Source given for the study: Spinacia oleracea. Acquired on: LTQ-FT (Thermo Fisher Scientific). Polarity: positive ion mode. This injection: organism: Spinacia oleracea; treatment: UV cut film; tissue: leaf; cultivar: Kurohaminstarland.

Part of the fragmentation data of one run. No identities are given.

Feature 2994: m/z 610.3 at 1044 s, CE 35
top (above 50% of base peak) at m/z 397.2, 448.1.
high (15-50%) at m/z 195.1, 398.3, 436.0, 449.2, 577.2.
mid (4-15%) at m/z 236.2, 365.2, 366.3, 368.1, 434.1, 578.2.
low (below 4%) at m/z 369.2.

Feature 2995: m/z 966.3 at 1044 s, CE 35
top (above 50% of base peak) at m/z 348.2, 509.9, 922.0, 941.9, 950.0.
high (15-50%) at m/z 347.1, 389.9, 495.4, 625.1, 652.8, 889.5, 924.1, 928.1, 936.1.

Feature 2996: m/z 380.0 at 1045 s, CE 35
top (above 50% of base peak) at m/z 312.0.
high (15-50%) at m/z 311.1.
mid (4-15%) at m/z 310.1.

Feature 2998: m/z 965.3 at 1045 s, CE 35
top (above 50% of base peak) at m/z 347.1.
high (15-50%) at m/z 332.2, 625.3.
mid (4-15%) at m/z 317.3, 509.1, 551.3, 615.2, 670.7, 792.4, 802.0, 832.9, 871.2, 900.9, 923.5.

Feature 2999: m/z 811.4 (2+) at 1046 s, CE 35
top (above 50% of base peak) at m/z 680.0, 736.3, 737.0.
high (15-50%) at m/z 666.1, 680.9, 722.6, 788.1, 1164.4, 1165.5, 1221.5.
mid (4-15%) at m/z 728.1, 793.5, 1065.4, 1222.5.

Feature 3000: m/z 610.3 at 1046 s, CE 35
top (above 50% of base peak) at m/z 397.2, 448.1.
high (15-50%) at m/z 195.1, 398.2, 449.1, 577.2.
mid (4-15%) at m/z 174.2, 236.1, 365.2, 366.3, 368.2, 436.1, 578.2.
low (below 4%) at m/z 336.2.

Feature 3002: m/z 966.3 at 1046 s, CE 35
top (above 50% of base peak) at m/z 347.1, 625.1, 671.7, 860.7, 924.1, 950.1, 961.2.
high (15-50%) at m/z 348.0, 418.0, 602.4, 667.6, 852.6, 916.2, 929.8.

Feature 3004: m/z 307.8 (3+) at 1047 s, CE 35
top (above 50% of base peak) at m/z 411.8.
mid (4-15%) at m/z 298.6, 425.8.
low (below 4%) at m/z 397.7.

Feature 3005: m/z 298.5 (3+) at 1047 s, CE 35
top (above 50% of base peak) at m/z 411.8.
high (15-50%) at m/z 425.8.
mid (4-15%) at m/z 273.2, 282.6, 289.3, 347.2.
low (below 4%) at m/z 387.8.

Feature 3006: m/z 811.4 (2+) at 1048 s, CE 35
top (above 50% of base peak) at m/z 680.0, 736.3, 737.0.
high (15-50%) at m/z 665.7, 666.4, 681.0, 722.6, 1164.4, 1165.4.
mid (4-15%) at m/z 788.3, 1065.3, 1066.5, 1221.4, 1222.5.

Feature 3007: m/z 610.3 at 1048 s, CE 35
top (above 50% of base peak) at m/z 397.2, 448.2.
high (15-50%) at m/z 195.1, 365.2, 398.2, 449.3, 577.2.
mid (4-15%) at m/z 236.2, 366.3, 368.2, 436.1, 578.3.
low (below 4%) at m/z 174.1, 434.2.

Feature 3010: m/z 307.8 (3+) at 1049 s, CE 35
top (above 50% of base peak) at m/z 411.8.
mid (4-15%) at m/z 298.7, 425.8.

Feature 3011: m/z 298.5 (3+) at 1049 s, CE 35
top (above 50% of base peak) at m/z 411.8.
high (15-50%) at m/z 425.7.
mid (4-15%) at m/z 273.4, 282.7, 289.2, 347.1, 426.3.
low (below 4%) at m/z 387.8, 403.3.

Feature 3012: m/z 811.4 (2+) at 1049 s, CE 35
top (above 50% of base peak) at m/z 680.0, 736.2, 737.0.
high (15-50%) at m/z 666.1, 680.9, 722.5, 788.1, 1065.4, 1164.4, 1165.4.
mid (4-15%) at m/z 727.7, 793.1, 1221.4, 1222.5.

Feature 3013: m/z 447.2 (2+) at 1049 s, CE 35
top (above 50% of base peak) at m/z 424.4, 433.3.
high (15-50%) at m/z 410.2, 411.1, 438.5.
mid (4-15%) at m/z 403.2, 411.8, 415.7, 417.5.
low (below 4%) at m/z 416.4, 425.3.

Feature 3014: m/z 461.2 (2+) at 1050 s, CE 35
top (above 50% of base peak) at m/z 438.4, 447.4.
high (15-50%) at m/z 424.4, 425.4.
mid (4-15%) at m/z 417.1, 429.9, 452.5.

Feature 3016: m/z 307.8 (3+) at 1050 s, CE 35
top (above 50% of base peak) at m/z 411.8.
mid (4-15%) at m/z 298.6, 425.8.

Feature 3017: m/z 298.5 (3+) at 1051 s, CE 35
top (above 50% of base peak) at m/z 411.8.
high (15-50%) at m/z 425.6.
mid (4-15%) at m/z 273.2, 282.5, 289.3, 347.2, 426.3.
low (below 4%) at m/z 387.9.

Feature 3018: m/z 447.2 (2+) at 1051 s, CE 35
top (above 50% of base peak) at m/z 424.4, 433.3.
high (15-50%) at m/z 410.4, 411.2.
mid (4-15%) at m/z 411.9, 415.9, 438.8.
low (below 4%) at m/z 417.2, 438.1.

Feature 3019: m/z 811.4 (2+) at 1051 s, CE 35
top (above 50% of base peak) at m/z 680.0, 736.6.
high (15-50%) at m/z 666.0, 788.1, 1164.4, 1165.4.
mid (4-15%) at m/z 680.9, 722.3, 723.1, 737.4, 793.1, 1065.3, 1221.5, 1222.5.

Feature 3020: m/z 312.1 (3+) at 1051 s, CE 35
top (above 50% of base peak) at m/z 246.0, 284.0.
high (15-50%) at m/z 204.0, 248.1, 269.9.
mid (4-15%) at m/z 177.1, 179.1, 206.1, 210.2, 211.1, 247.0, 249.0.
low (below 4%) at m/z 114.1, 227.0.

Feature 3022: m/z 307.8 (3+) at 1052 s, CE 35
top (above 50% of base peak) at m/z 411.8.
mid (4-15%) at m/z 298.6, 425.8.
low (below 4%) at m/z 397.7.

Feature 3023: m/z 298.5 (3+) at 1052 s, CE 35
top (above 50% of base peak) at m/z 411.8.
high (15-50%) at m/z 282.6, 425.7.
mid (4-15%) at m/z 273.3, 289.2, 347.3.
low (below 4%) at m/z 387.8, 397.9.

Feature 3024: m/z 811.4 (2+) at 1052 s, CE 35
top (above 50% of base peak) at m/z 736.6.
high (15-50%) at m/z 666.0, 679.7, 680.4, 722.6, 737.4, 1164.5, 1165.5.
mid (4-15%) at m/z 787.7, 788.5, 1065.4, 1066.4, 1221.4, 1222.4.

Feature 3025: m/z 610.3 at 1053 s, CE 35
top (above 50% of base peak) at m/z 397.2, 448.2.
high (15-50%) at m/z 195.1, 398.2, 449.3, 577.2.
mid (4-15%) at m/z 236.2, 365.2, 366.2, 368.1, 436.2, 578.3.
low (below 4%) at m/z 434.2, 592.2.

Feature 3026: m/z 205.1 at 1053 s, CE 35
top (above 50% of base peak) at m/z 188.0.

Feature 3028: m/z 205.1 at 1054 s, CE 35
top (above 50% of base peak) at m/z 188.1.

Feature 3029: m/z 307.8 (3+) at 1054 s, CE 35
top (above 50% of base peak) at m/z 411.8.
mid (4-15%) at m/z 298.6, 425.8.
low (below 4%) at m/z 397.9.

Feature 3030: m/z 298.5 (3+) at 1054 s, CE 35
top (above 50% of base peak) at m/z 411.9.
high (15-50%) at m/z 282.6, 289.2, 425.8.
mid (4-15%) at m/z 273.3, 347.1.
low (below 4%) at m/z 387.8.

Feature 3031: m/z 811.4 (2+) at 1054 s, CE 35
top (above 50% of base peak) at m/z 680.0, 736.6.
high (15-50%) at m/z 666.1, 737.3, 1164.5, 1165.4.
mid (4-15%) at m/z 680.9, 722.3, 723.0, 787.7, 788.5, 1065.4, 1221.6, 1222.5.
